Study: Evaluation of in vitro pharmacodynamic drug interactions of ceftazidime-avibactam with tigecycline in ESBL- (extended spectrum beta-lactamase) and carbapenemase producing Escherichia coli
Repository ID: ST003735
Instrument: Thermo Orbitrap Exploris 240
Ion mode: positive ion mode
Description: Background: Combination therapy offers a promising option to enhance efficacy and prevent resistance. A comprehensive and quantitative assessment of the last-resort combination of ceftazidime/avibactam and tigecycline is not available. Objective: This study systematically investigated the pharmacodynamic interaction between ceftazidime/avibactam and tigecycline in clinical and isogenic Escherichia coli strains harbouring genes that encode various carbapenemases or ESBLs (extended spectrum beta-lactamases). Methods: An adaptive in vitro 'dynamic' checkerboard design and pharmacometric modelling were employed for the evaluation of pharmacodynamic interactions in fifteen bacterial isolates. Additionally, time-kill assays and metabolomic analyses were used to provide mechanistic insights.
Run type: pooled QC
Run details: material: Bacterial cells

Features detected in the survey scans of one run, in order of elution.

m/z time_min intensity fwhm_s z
358.1607 6.04 1.6e6 8 1
543.3134 6.04 1.2e6 9 1
737.2966 6.04 8.7e5 6 -
643.3474 6.04 7.9e5 7 1
721.3226 6.06 2.2e6 7 1
247.1190 6.06 1.9e6 8 -
247.1209 6.06 1.5e6 5 -
376.1536 6.06 9.3e5 8 -
493.2144 6.06 6.8e5 7 -
66.2535 6.06 5.4e5 6 -
372.1561 6.07 4.5e6 11 -
655.3144 6.07 2.8e6 6 1
61.0105 6.07 2.0e6 6 -
532.2794 6.07 2.0e6 7 1
150.0537 6.07 1.6e6 7 -
249.1179 6.07 8.6e5 9 -
628.3001 6.07 8.5e5 6 1
606.3159 6.07 5.2e5 11 -
520.2795 6.09 4.9e6 11 1
511.2870 6.09 2.3e6 11 1
150.0541 6.09 1.6e6 8 -
575.3215 6.09 1.5e6 8 1
677.2963 6.09 1.3e6 6 1
611.2881 6.09 9.0e5 5 1
150.0325 6.09 7.5e5 14 -
228.4187 6.09 5.4e5 15 -
344.1037 6.10 3.3e6 6 1
328.1297 6.10 1.8e6 6 1
138.0548 6.10 1.7e6 9 -
265.1545 6.10 1.6e6 12 1
138.0484 6.10 1.4e6 12 -
531.2953 6.10 1.0e6 6 1
87.0262 6.10 9.0e5 11 -
218.1206 6.10 6.1e5 15 -
445.2653 6.10 5.9e5 7 -
463.2548 6.10 5.7e5 4 -
591.3161 6.12 6.1e6 5 1
378.2020 6.12 3.3e6 7 1
151.0575 6.12 2.0e6 12 -
657.3244 6.12 1.2e6 7 1
